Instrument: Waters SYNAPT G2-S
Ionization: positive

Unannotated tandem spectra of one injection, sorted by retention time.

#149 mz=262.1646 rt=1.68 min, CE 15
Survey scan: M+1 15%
109.9816 48 | 121.0894 44 | 133.9126 52 | 146.9775 42 | 149.9754 43 | 151.9202 42 | 151.9247 45 | 160.1141 53 | 161.0702 38 | 161.0808 38 | 172.9286 46 | 176.1056 51 | 190.0886 53 | 198.0923 37 | 200.1181 100 | 205.0015 57 | 206.9882 40 | 219.0964 39

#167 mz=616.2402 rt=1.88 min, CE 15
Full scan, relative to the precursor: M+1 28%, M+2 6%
121.0289 9 | 122.0270 11 | 157.1039 10 | 167.0861 9 | 201.1215 12 | 213.1261 11 | 237.1637 29 | 238.1671 15 | 255.1746 100 | 256.1811 21 | 283.1675 16 | 284.1659 7 | 301.1805 9 | 351.1642 7 | 440.2108 9 | 527.1914 9 | 528.2008 7 | 616.2462 26

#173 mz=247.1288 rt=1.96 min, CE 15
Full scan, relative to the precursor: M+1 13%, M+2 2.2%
117.0567 88 | 120.9958 66 | 121.0284 60 | 121.0764 76 | 132.0812 93 | 144.0809 85 | 146.0586 74 | 147.0567 69 | 148.9683 63 | 155.1180 57 | 158.0952 82 | 159.0903 65 | 172.0764 58 | 182.0640 62 | 184.0764 58 | 190.0154 69 | 190.9767 100 | 201.0634 79

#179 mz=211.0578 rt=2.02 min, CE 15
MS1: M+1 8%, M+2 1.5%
108.0675 62 | 109.0755 51 | 112.0222 100 | 123.0114 51 | 124.0778 52 | 127.0579 58 | 147.0904 72 | 152.0623 47 | 153.0739 55 | 156.0780 45 | 165.0689 61 | 167.1545 75 | 169.0786 77 | 169.1343 66 | 170.0622 57 | 181.0654 47 | 211.0556 70 | 211.0605 94

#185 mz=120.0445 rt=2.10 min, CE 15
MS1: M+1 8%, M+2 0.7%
103.0527 100

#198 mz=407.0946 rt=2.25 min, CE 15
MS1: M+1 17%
121.0053 57 | 122.0585 75 | 132.0442 59 | 158.0995 65 | 167.0800 78 | 177.0524 66 | 179.1059 72 | 184.0746 56 | 185.1078 68 | 187.0047 62 | 204.1036 54 | 213.1364 60 | 226.9750 66 | 231.2596 54 | 232.0942 100 | 233.0322 56 | 256.0809 57 | 383.1041 99

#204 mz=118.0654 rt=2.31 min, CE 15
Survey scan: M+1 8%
115.9396 3 | 118.0647 100

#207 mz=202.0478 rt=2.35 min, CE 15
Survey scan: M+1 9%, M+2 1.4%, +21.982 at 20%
101.0087 51 | 107.0465 43 | 115.0517 100 | 118.0745 64 | 123.0722 58 | 127.0521 45 | 128.0632 42 | 134.0630 58 | 143.0845 42 | 146.0594 51 | 146.0639 45 | 148.0861 52 | 159.0751 54 | 160.0561 64 | 160.0751 83 | 161.9830 48 | 162.1115 43 | 173.0747 68

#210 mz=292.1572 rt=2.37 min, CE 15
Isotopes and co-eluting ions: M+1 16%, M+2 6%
103.0574 70 | 105.0338 59 | 130.0658 77 | 134.0576 56 | 137.0601 62 | 144.1033 62 | 158.0962 79 | 174.0199 54 | 176.9631 66 | 193.9633 63 | 194.9739 70 | 199.0951 52 | 209.0110 55 | 221.0414 66 | 230.0824 100 | 233.0841 56 | 253.0268 72 | 292.1601 77

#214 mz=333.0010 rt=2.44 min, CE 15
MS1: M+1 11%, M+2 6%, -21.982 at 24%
103.0529 3 | 153.0897 6 | 171.1006 4 | 174.0172 3 | 174.0240 8 | 176.0401 11 | 192.0335 3 | 212.1049 3 | 220.0255 4 | 229.0583 5 | 249.8349 4 | 253.0444 100 | 254.0452 13 | 255.0585 5 | 259.2561 3 | 273.0726 3 | 293.1395 3 | 333.0035 9

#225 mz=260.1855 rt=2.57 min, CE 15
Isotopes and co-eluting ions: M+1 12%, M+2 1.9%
107.0466 29 | 115.0558 100 | 118.9212 30 | 142.0777 62 | 142.0816 26 | 144.0805 26 | 146.0625 34 | 147.0577 39 | 172.0751 44 | 173.1082 28 | 179.0024 26 | 185.0268 47 | 187.0738 31 | 206.1564 33 | 221.0919 30 | 231.1033 45 | 245.0965 32 | 246.1145 24

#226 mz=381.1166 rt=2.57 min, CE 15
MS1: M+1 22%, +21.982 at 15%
120.0791 35 | 128.0708 35 | 148.9917 29 | 158.0548 31 | 166.0859 22 | 167.0955 22 | 174.0242 33 | 187.1065 30 | 189.0897 33 | 190.9454 26 | 204.0966 22 | 205.0823 56 | 205.0861 100 | 206.0893 26 | 207.0894 29 | 269.1068 22 | 367.9744 22 | 381.1205 22

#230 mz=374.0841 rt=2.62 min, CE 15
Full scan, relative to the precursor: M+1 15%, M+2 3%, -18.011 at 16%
130.0657 38 | 132.9034 35 | 137.1370 47 | 157.8377 42 | 179.1138 52 | 193.0562 37 | 197.0561 42 | 197.0723 46 | 198.0522 50 | 199.0664 45 | 222.0665 47 | 237.1556 35 | 248.2249 55 | 254.0484 46 | 284.3312 40 | 295.0968 39 | 356.0722 77 | 374.0841 100

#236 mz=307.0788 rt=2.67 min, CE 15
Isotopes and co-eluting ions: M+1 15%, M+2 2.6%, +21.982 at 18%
117.1249 29 | 133.0680 27 | 134.0626 18 | 154.1528 18 | 163.0077 23 | 168.0505 28 | 168.0672 19 | 186.8363 20 | 199.0181 18 | 199.0262 17 | 209.8753 100 | 224.2508 36 | 246.0548 21 | 250.9025 21 | 270.8623 26 | 284.0106 36 | 295.3251 19 | 302.1616 28

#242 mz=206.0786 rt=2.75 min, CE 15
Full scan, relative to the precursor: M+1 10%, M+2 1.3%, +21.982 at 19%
105.0345 76 | 105.0686 55 | 107.0861 91 | 116.0487 52 | 117.0568 57 | 123.0139 66 | 132.0623 75 | 135.0442 81 | 149.9064 73 | 163.1120 57 | 169.8857 53 | 171.8382 81 | 173.8915 59 | 179.0683 64 | 189.8448 100 | 191.1425 72 | 193.9721 84 | 199.2104 53

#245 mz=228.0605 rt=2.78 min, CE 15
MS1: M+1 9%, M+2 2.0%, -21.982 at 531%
119.9886 11 | 128.0495 14 | 142.0797 8 | 147.9835 100 | 148.9883 8 | 153.0721 18 | 154.0789 10 | 155.0839 10 | 156.0685 8 | 157.9917 9 | 168.0797 9 | 173.0692 7 | 183.0827 10 | 183.1177 21 | 187.1079 9 | 188.0782 7 | 195.0375 13 | 199.0743 8

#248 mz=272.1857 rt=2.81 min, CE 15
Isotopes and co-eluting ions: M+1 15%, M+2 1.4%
123.8946 84 | 141.0681 73 | 143.0718 73 | 146.9763 73 | 147.9796 78 | 161.9604 86 | 180.8300 67 | 183.1770 67 | 185.0215 97 | 190.9757 84 | 213.0918 70 | 214.0606 67 | 214.1157 75 | 227.8912 71 | 232.9838 84 | 241.0566 100 | 242.8444 86 | 250.7409 76

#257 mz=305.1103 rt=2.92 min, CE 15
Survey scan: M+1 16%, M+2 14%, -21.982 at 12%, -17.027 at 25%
107.0725 8 | 146.0298 10 | 147.0100 19 | 147.9820 23 | 148.0463 10 | 150.0589 26 | 156.0766 11 | 163.0075 17 | 178.0555 10 | 180.0680 100 | 181.0742 24 | 186.1046 7 | 187.0074 11 | 198.0824 15 | 207.8785 9 | 224.0582 42 | 260.0735 8 | 278.0654 7

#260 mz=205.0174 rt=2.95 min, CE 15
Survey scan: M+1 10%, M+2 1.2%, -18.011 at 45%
107.0474 44 | 107.0846 71 | 110.1194 55 | 111.0431 48 | 115.0532 68 | 131.0644 49 | 144.8734 100 | 147.9818 47 | 155.8835 45 | 160.1092 83 | 163.0038 65 | 164.0732 97 | 165.0538 63 | 166.0867 53 | 171.0313 52 | 172.8453 59 | 187.0036 79 | 197.8197 45

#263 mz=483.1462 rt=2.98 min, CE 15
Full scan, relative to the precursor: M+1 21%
124.9939 55 | 137.0566 100 | 152.1104 52 | 173.0602 54 | 211.9704 52 | 226.0215 56 | 227.0789 57 | 228.9521 50 | 241.9871 49 | 247.1081 52 | 251.1716 82 | 291.1542 52 | 307.1523 55 | 327.1667 67 | 334.1273 55 | 403.0247 49 | 406.1174 79 | 465.1690 51

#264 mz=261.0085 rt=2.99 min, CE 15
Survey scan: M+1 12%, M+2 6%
103.0535 45 | 105.0682 41 | 115.0545 71 | 117.0686 62 | 117.9759 41 | 118.9252 64 | 122.0295 46 | 143.0882 100 | 145.0592 54 | 145.0647 46 | 151.0758 91 | 157.0661 39 | 181.0534 55 | 185.0601 53 | 186.0656 40 | 194.0049 42 | 199.1159 47 | 207.0922 47

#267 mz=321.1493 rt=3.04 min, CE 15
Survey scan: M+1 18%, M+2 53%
111.9817 33 | 130.0671 100 | 148.9892 33 | 166.0897 36 | 175.0777 33 | 189.0730 32 | 191.0393 28 | 203.0888 34 | 207.1159 35 | 220.0258 28 | 226.0549 57 | 226.1002 37 | 226.1086 40 | 237.0692 43 | 248.1062 38 | 260.1654 37 | 286.0160 35 | 295.1673 29

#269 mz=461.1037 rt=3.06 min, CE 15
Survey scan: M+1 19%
119.0826 35 | 206.1193 36 | 211.0804 47 | 220.9678 100 | 249.1859 41 | 252.3103 45 | 256.9128 50 | 258.1104 36 | 274.1382 39 | 284.0989 43 | 285.0722 46 | 286.1058 69 | 287.0897 74 | 287.1243 93 | 333.0623 36 | 346.7978 38 | 408.4328 35 | 437.1776 35

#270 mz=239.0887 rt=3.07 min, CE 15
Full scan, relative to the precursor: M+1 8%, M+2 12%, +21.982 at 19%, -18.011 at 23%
105.0702 87 | 133.9148 46 | 138.0674 50 | 143.0849 66 | 154.0649 47 | 154.1639 62 | 155.0305 69 | 157.8872 43 | 167.0817 47 | 170.0726 44 | 170.9156 40 | 181.0886 51 | 195.0014 46 | 197.0825 82 | 197.8977 100 | 199.0034 49 | 199.1511 72 | 233.0659 41

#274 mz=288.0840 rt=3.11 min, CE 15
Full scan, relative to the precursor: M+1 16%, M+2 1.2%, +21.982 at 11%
104.0473 17 | 141.0559 23 | 145.0330 15 | 150.9701 18 | 151.9603 18 | 159.0926 14 | 163.0743 21 | 173.0454 15 | 176.0014 27 | 185.1091 18 | 185.8138 15 | 187.0538 15 | 191.0702 100 | 198.9800 15 | 204.0146 16 | 211.0455 22 | 235.1149 15 | 271.0852 16

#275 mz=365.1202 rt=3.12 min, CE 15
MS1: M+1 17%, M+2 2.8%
140.9873 63 | 145.0647 57 | 147.0457 62 | 163.0784 88 | 174.8754 78 | 175.0058 83 | 175.1142 67 | 191.0721 100 | 191.1055 74 | 192.1053 58 | 193.1030 73 | 197.0848 64 | 197.9282 67 | 220.9872 96 | 281.1087 65 | 293.1357 78 | 304.8617 73 | 313.0111 58

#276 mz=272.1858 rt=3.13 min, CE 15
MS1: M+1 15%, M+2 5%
117.0709 26 | 128.0625 100 | 129.0728 43 | 130.0759 40 | 131.0851 52 | 132.9026 30 | 133.0639 30 | 141.0717 36 | 143.0839 30 | 144.0876 40 | 160.0746 35 | 160.9892 26 | 177.0247 45 | 188.0374 29 | 189.9743 34 | 191.1084 26 | 199.0090 28 | 256.1371 28

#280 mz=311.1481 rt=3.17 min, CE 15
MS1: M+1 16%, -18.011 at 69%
121.0679 46 | 126.9482 46 | 135.1095 63 | 145.0678 59 | 182.0997 45 | 197.0222 46 | 207.0362 62 | 209.8733 91 | 209.8781 42 | 210.8756 92 | 211.8781 49 | 227.8839 46 | 239.1088 47 | 250.9026 79 | 255.1150 52 | 269.9060 37 | 283.1532 41 | 311.1454 100

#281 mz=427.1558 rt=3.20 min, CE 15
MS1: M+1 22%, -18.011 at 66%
154.9321 16 | 161.1001 9 | 189.1634 11 | 225.0782 8 | 248.0659 10 | 251.0402 10 | 251.1266 100 | 251.1635 15 | 251.2108 9 | 252.1245 30 | 253.1045 9 | 253.1325 14 | 281.1056 11 | 305.1328 9 | 310.9206 9 | 325.1039 11 | 340.3941 9 | 427.1552 40

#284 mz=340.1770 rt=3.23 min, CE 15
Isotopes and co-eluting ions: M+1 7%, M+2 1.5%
143.8381 48 | 150.1148 43 | 152.0650 36 | 157.0927 71 | 166.9131 36 | 171.0255 49 | 173.0823 45 | 176.0160 41 | 190.9845 57 | 195.0687 44 | 197.0148 45 | 232.9763 44 | 241.9262 51 | 298.7079 47 | 300.1968 53 | 317.6681 60 | 335.6698 47 | 340.1732 100

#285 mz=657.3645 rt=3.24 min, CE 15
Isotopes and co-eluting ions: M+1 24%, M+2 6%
145.0648 1 | 278.0894 1 | 310.8887 1 | 322.8727 1 | 331.9368 1 | 360.1173 1 | 392.8566 1 | 410.8867 1 | 427.2207 1 | 447.1214 1 | 454.5087 1 | 535.9457 1 | 561.3502 1 | 570.6395 1 | 587.1030 1 | 624.0054 1 | 640.2672 1 | 657.3646 100

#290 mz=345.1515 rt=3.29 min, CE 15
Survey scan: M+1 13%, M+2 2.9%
111.1191 3 | 115.0556 3 | 120.0823 3 | 121.0947 2 | 121.1019 5 | 139.1113 22 | 144.1052 4 | 185.1175 6 | 186.1204 3 | 206.2002 3 | 226.9011 3 | 230.0024 3 | 241.1431 6 | 247.9312 3 | 267.7811 3 | 314.0111 3 | 324.9704 3 | 345.1516 100

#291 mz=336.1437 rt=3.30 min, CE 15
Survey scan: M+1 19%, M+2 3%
120.0824 9 | 120.1576 11 | 125.0234 100 | 126.0281 10 | 132.8956 10 | 136.0773 9 | 147.0129 15 | 171.8603 9 | 175.0383 38 | 179.9958 9 | 180.9857 11 | 193.0501 9 | 195.0191 8 | 212.8686 9 | 251.1066 9 | 256.8286 11 | 277.0665 14 | 336.1456 15

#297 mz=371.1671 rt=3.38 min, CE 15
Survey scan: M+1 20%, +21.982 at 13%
109.1011 40 | 112.9562 40 | 113.9634 64 | 124.9878 67 | 135.0260 40 | 136.0422 54 | 161.0045 43 | 177.0676 43 | 180.0085 100 | 199.0241 51 | 212.9166 46 | 218.9412 44 | 224.0584 44 | 233.9395 49 | 254.7454 90 | 255.9095 51 | 269.0849 59 | 338.1002 51

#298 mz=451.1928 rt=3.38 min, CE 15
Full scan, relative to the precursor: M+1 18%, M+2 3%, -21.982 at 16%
133.9985 32 | 171.0660 23 | 175.0084 23 | 178.9517 26 | 179.0713 27 | 187.0365 26 | 197.8350 27 | 213.0534 53 | 229.0521 23 | 238.9654 30 | 253.0163 29 | 253.8477 28 | 259.1716 27 | 274.1467 33 | 275.1616 100 | 276.1617 46 | 359.0753 24 | 430.3585 34

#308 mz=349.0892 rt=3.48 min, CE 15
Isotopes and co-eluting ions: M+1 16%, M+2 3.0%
104.1243 57 | 118.9251 49 | 122.1065 54 | 123.9151 44 | 127.9482 48 | 137.0219 50 | 139.0090 56 | 152.9538 69 | 164.9930 43 | 172.0718 61 | 177.0560 79 | 192.9816 46 | 199.0194 45 | 207.0702 63 | 232.0313 100 | 257.9456 61 | 276.8739 58 | 346.7695 71

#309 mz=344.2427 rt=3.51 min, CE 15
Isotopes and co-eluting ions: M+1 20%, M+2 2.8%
115.0566 45 | 119.0487 44 | 119.0700 44 | 121.0655 46 | 139.1148 40 | 156.0991 50 | 165.0186 55 | 167.1194 74 | 168.1211 38 | 170.0596 100 | 179.0866 44 | 183.0103 52 | 186.9938 74 | 219.0906 48 | 240.8466 44 | 246.0451 41 | 267.1459 54 | 329.0963 70

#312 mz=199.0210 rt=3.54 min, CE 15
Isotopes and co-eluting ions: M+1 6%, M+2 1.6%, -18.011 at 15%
103.0548 49 | 114.9331 69 | 116.9835 36 | 120.9523 41 | 122.9420 74 | 122.9531 51 | 125.0585 43 | 127.0550 69 | 144.0935 79 | 150.9666 100 | 157.0673 54 | 159.9977 90 | 171.0810 54 | 172.0889 56 | 172.1248 36 | 184.1045 90 | 197.0852 92

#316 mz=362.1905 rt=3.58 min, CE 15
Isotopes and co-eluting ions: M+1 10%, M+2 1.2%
123.0795 43 | 127.0875 43 | 149.1323 48 | 152.9882 51 | 158.9325 43 | 203.1083 42 | 235.0671 73 | 240.9821 48 | 256.8862 51 | 259.0273 60 | 261.0788 100 | 280.0989 74 | 303.1974 43 | 310.2048 56 | 323.0791 77 | 330.1807 97 | 345.1250 43 | 362.1856 67

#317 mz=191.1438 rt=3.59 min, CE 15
107.0509 50 | 108.0519 33 | 111.9677 46 | 116.0578 33 | 118.0652 87 | 129.0726 100 | 130.0626 40 | 132.0826 29 | 132.9036 40 | 138.0667 48 | 150.0910 29 | 150.9137 63 | 151.8600 44 | 161.0816 50 | 167.9161 48 | 173.0991 37

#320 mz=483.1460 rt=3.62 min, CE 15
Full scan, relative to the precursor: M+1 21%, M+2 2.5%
231.0656 3 | 232.9788 3 | 263.1309 3 | 289.0897 3 | 307.1157 100 | 308.1182 9 | 309.1239 3 | 309.1610 3 | 309.1700 2 | 334.0954 3 | 338.0040 3 | 359.1048 4 | 385.0178 3 | 390.3967 2 | 419.9830 2 | 450.0176 3 | 454.1207 2 | 483.1478 8

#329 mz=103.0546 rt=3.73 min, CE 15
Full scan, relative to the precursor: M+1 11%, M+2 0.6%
102.0450 31 | 103.0548 100

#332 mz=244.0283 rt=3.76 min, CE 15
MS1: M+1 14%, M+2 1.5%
103.0529 100 | 115.0545 80 | 124.0865 65 | 127.9764 63 | 128.0662 52 | 132.8879 75 | 135.9041 62 | 135.9723 54 | 139.0540 69 | 141.0709 52 | 155.9800 62 | 163.0645 57 | 170.0295 74 | 195.1217 69 | 200.0389 57 | 210.9825 57 | 221.0153 57 | 244.0302 98

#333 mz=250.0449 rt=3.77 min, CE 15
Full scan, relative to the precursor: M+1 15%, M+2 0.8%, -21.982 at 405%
105.0697 9 | 119.0893 7 | 119.9857 6 | 132.9041 69 | 133.9075 12 | 133.9133 12 | 135.9698 5 | 149.0990 5 | 149.9067 100 | 150.9067 29 | 150.9145 7 | 157.0572 7 | 165.0662 7 | 167.9182 59 | 172.9223 7 | 190.9351 33 | 191.9348 8 | 210.0180 10

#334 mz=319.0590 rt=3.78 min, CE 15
132.1520 68 | 137.0601 47 | 147.0111 63 | 148.9913 56 | 158.9742 74 | 171.9972 49 | 175.0065 91 | 175.0438 49 | 182.0606 100 | 184.0710 49 | 191.0390 49 | 193.0507 51 | 201.8885 50 | 209.8760 62 | 236.0030 50 | 273.0645 49 | 285.1165 49 | 302.0806 54

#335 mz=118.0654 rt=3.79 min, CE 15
118.0855 100

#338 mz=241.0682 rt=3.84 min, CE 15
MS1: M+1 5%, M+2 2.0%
100.1229 47 | 110.0454 50 | 110.9745 55 | 138.9646 61 | 141.0713 55 | 141.1398 75 | 147.9177 59 | 154.0701 100 | 154.9191 72 | 157.1029 69 | 160.0160 70 | 166.0222 59 | 170.0739 83 | 173.0679 48 | 176.9829 48 | 198.0638 48 | 198.0835 48 | 203.0165 52

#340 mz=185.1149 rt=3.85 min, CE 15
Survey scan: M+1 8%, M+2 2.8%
103.0554 35 | 104.9605 62 | 107.9790 98 | 108.0310 48 | 115.0553 100 | 116.9317 87 | 129.0701 37 | 147.9835 74 | 155.0878 43 | 163.0101 30

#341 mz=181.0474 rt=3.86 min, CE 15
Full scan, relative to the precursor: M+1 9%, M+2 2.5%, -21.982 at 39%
124.8944 44 | 140.0490 100 | 166.0789 100 | 167.0866 44

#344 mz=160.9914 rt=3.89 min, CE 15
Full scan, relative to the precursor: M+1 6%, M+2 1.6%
100.9842 85 | 102.9949 100 | 106.0652 88 | 107.0487 65 | 107.0702 53 | 108.0686 91 | 116.0328 52 | 117.9248 50 | 124.8798 56 | 128.0308 53 | 135.8569 94 | 138.0548 58 | 146.0563 59 | 147.0485 79 | 147.9239 56 | 148.8236 91 | 155.9245 67 | 158.8018 53

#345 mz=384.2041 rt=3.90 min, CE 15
109.8788 12 | 137.0952 8 | 155.0826 12 | 160.9928 8 | 161.9989 14 | 163.1482 8 | 183.0144 8 | 190.1249 9 | 193.0610 9 | 202.9563 8 | 209.0127 8 | 215.0024 8 | 269.7826 8 | 315.8423 15 | 320.1001 10 | 324.1812 8 | 347.0141 20 | 384.2025 100

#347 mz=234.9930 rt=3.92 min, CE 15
105.0280 33 | 105.0338 100 | 105.0663 22 | 115.0512 33 | 119.0491 20 | 131.9677 24 | 132.9718 27 | 135.0819 31 | 140.0628 53 | 141.0676 53 | 147.0691 27 | 149.9782 20 | 152.0661 33 | 153.1027 39 | 158.0219 23 | 167.9908 23 | 172.9143 34 | 175.0181 20

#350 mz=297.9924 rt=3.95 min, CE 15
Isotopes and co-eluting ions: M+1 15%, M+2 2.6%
140.9762 71 | 152.0658 54 | 161.9913 54 | 162.0910 54 | 167.0865 62 | 178.8487 76 | 182.0941 54 | 200.9798 54 | 217.0697 91 | 222.0988 53 | 224.1895 69 | 229.8028 100 | 239.0854 62 | 239.1021 56 | 243.7784 57 | 254.0986 53 | 254.1685 76 | 270.2333 79

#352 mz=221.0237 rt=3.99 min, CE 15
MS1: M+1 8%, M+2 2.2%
102.0478 64 | 114.9588 62 | 118.0711 52 | 119.9713 66 | 126.9696 42 | 134.0222 46 | 134.0802 42 | 138.9635 96 | 140.0608 52 | 153.9108 78 | 154.0197 68 | 157.0508 78 | 160.0786 38 | 160.9929 56 | 181.0525 100 | 182.0692 46 | 189.0516 62 | 204.0096 44

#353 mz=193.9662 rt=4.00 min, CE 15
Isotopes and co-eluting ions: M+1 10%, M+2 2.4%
107.0515 27 | 108.0573 60 | 111.0441 94 | 118.9204 61 | 123.0794 78 | 126.0596 48 | 131.0651 40 | 136.0525 42 | 138.9501 23 | 139.0393 100 | 149.0615 27 | 150.1148 45 | 154.0585 40 | 154.0888 35 | 163.0399 54 | 165.0240 27 | 181.0497 27 | 190.0343 26

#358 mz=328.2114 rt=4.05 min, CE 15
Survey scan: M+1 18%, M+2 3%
107.0844 11 | 109.1009 7 | 129.0691 10 | 142.9793 9 | 153.0734 6 | 156.9817 9 | 186.2025 17 | 209.0467 8 | 209.8730 100 | 210.8769 10 | 227.0552 9 | 227.0609 7 | 227.8790 9 | 227.8852 30 | 229.8801 21 | 245.8954 9 | 249.8288 8 | 328.2116 13

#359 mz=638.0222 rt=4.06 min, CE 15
227.1173 19 | 232.0943 19 | 340.3621 42 | 349.1936 35 | 374.2182 100 | 388.0531 38 | 389.0779 20 | 400.9919 17 | 403.2426 19 | 413.0829 17 | 461.1861 24 | 485.8227 23 | 495.2038 23 | 498.2859 46 | 576.5073 18 | 580.2462 17 | 613.5045 19 | 624.3243 27

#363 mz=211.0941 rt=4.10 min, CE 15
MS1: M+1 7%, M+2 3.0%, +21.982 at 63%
101.9376 76 | 105.9353 41 | 116.9736 83 | 120.9525 56 | 122.9696 95 | 125.0219 90 | 127.9517 44 | 132.9058 93 | 137.8930 45 | 142.0784 100 | 144.0583 54 | 154.0647 39 | 159.0787 68 | 164.9357 85 | 167.0854 39 | 172.0428 56 | 176.8987 68 | 182.0918 41

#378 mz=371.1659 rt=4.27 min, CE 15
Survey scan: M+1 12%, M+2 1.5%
108.9591 12 | 116.0625 10 | 145.0997 18 | 167.1448 8 | 194.1207 9 | 195.1356 100 | 196.1346 11 | 215.0361 10 | 230.0083 11 | 266.8248 11 | 280.0851 28 | 285.1366 9 | 287.0931 9 | 295.0850 12 | 329.0115 9 | 357.2850 8 | 358.7020 10 | 371.1647 38

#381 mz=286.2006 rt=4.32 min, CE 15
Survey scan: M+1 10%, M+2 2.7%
120.0765 25 | 125.0951 38 | 149.1334 25 | 157.0990 33 | 160.9168 35 | 172.0737 27 | 182.8613 43 | 183.0839 25 | 190.0854 30 | 192.8737 28 | 198.0898 29 | 209.8748 98 | 210.8769 29 | 227.8817 100 | 228.1297 38 | 235.0265 25 | 251.2148 31 | 272.0692 27

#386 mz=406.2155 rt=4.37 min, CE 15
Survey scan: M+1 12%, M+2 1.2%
110.9070 7 | 134.9759 7 | 140.9652 8 | 223.9742 11 | 229.0692 9 | 231.1368 14 | 247.0943 15 | 257.9816 9 | 259.1501 12 | 303.3608 9 | 337.9069 7 | 339.0230 8 | 345.2748 8 | 355.0695 7 | 359.3024 7 | 376.0652 10 | 388.0949 10 | 406.2171 100

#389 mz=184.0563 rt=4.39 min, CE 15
107.0476 100 | 116.0608 65 | 125.9679 52 | 128.0567 58 | 131.0617 52 | 139.0579 71 | 153.0740 48 | 154.0766 77 | 168.0902 90 | 169.1000 68 | 176.0571 77

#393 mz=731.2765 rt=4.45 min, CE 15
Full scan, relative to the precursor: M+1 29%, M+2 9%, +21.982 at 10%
152.9853 36 | 206.0805 31 | 283.1193 42 | 290.9916 29 | 359.0632 40 | 385.1129 100 | 415.0838 49 | 453.2086 31 | 489.3961 45 | 494.1583 70 | 516.7092 65 | 555.2542 34 | 556.2468 53 | 650.9803 34 | 689.2794 39 | 696.7913 71 | 713.2615 31 | 731.2751 46

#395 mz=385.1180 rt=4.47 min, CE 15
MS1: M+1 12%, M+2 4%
118.0639 47 | 121.1014 47 | 133.0982 59 | 152.0784 49 | 160.0131 54 | 162.8781 59 | 174.0289 66 | 184.9846 63 | 195.0869 54 | 212.0084 51 | 239.9882 69 | 246.0387 49 | 266.8342 49 | 279.7901 49 | 285.8297 75 | 291.8059 100 | 326.7830 66 | 329.8050 90

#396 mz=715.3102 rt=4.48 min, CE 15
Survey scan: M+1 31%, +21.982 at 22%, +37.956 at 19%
161.0188 34 | 187.0713 75 | 258.0217 73 | 261.9808 59 | 273.0745 52 | 305.0753 36 | 380.2290 38 | 422.9351 38 | 433.9565 41 | 464.6744 41 | 483.0524 36 | 500.7304 44 | 523.9084 41 | 598.4084 39 | 600.3351 100 | 604.9528 38 | 657.9304 41 | 674.4833 50

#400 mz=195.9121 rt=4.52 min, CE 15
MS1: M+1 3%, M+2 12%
107.0847 45 | 109.1049 39 | 110.9647 23 | 113.9671 100 | 115.0554 74 | 120.9512 26 | 121.0768 28 | 131.0693 20 | 132.9035 40 | 136.9691 32 | 139.9366 22 | 149.0587 36 | 149.1299 49 | 156.9761 23 | 165.0701 23 | 178.1098 36 | 179.0575 29 | 183.1040 25

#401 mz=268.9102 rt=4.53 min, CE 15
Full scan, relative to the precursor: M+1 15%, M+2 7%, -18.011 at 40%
115.0557 84 | 131.0190 71 | 131.9678 61 | 134.9766 98 | 135.1148 61 | 138.1271 55 | 143.0815 73 | 150.9163 51 | 160.9890 55 | 169.8764 53 | 175.1123 51 | 184.0890 80 | 185.9917 49 | 194.1132 53 | 198.9296 100 | 207.8522 71 | 212.8694 75 | 213.0711 57

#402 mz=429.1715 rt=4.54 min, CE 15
112.9929 74 | 131.0880 55 | 133.0346 53 | 172.0772 86 | 191.0729 88 | 196.0723 58 | 236.1271 56 | 245.0015 62 | 252.0991 55 | 253.1033 55 | 253.1353 67 | 253.1758 67 | 254.1757 51 | 293.1467 60 | 309.1039 69 | 355.6619 79 | 368.0918 79 | 385.1156 100

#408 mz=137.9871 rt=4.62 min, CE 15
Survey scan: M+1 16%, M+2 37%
103.0000 100

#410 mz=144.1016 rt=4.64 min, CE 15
102.9415 46 | 103.0542 36 | 106.8664 28 | 108.0513 52 | 109.0496 31 | 109.9866 23 | 117.0725 52 | 124.8544 30 | 124.9127 31 | 128.0605 27 | 130.8405 34 | 131.0605 38 | 136.0854 28 | 136.1380 41 | 144.1004 100

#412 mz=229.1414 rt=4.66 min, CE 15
108.0025 21 | 118.9203 14 | 132.9039 100 | 142.8698 12 | 143.0477 15 | 150.9115 19 | 150.9156 20 | 151.9046 16 | 157.0342 12 | 160.0415 21 | 160.0764 16 | 173.1194 20 | 175.0101 18 | 189.0504 14 | 189.0683 14 | 190.8945 13 | 192.9274 12 | 212.0307 15

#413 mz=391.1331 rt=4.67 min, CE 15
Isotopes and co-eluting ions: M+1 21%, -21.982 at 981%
104.9928 31 | 107.0850 31 | 111.8939 27 | 118.9709 38 | 121.0261 65 | 133.0695 31 | 147.9800 23 | 149.0206 62 | 159.9978 23 | 177.9932 23 | 191.0737 24 | 234.0830 24 | 244.9775 31 | 282.9503 28 | 309.1275 23 | 369.8101 26 | 373.1133 22 | 391.1322 100

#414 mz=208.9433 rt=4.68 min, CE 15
105.0348 25 | 115.0417 24 | 122.9698 53 | 123.0817 32 | 128.0652 45 | 132.9017 100 | 138.9626 33 | 140.0468 24 | 149.0940 68 | 150.9126 60 | 152.9822 24 | 153.0908 28 | 159.1150 28 | 167.9190 56 | 175.0777 35 | 185.0361 57 | 190.9301 32 | 194.0045 35

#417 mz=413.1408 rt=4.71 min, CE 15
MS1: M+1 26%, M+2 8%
165.0661 31 | 188.0405 31 | 233.9994 26 | 237.0415 41 | 237.1104 100 | 240.9079 33 | 249.8353 45 | 252.8536 30 | 257.2134 31 | 279.8532 37 | 314.8602 27 | 326.2233 32 | 341.6902 29 | 346.7693 82 | 351.8893 28 | 353.1018 35 | 371.1401 29 | 387.1479 34
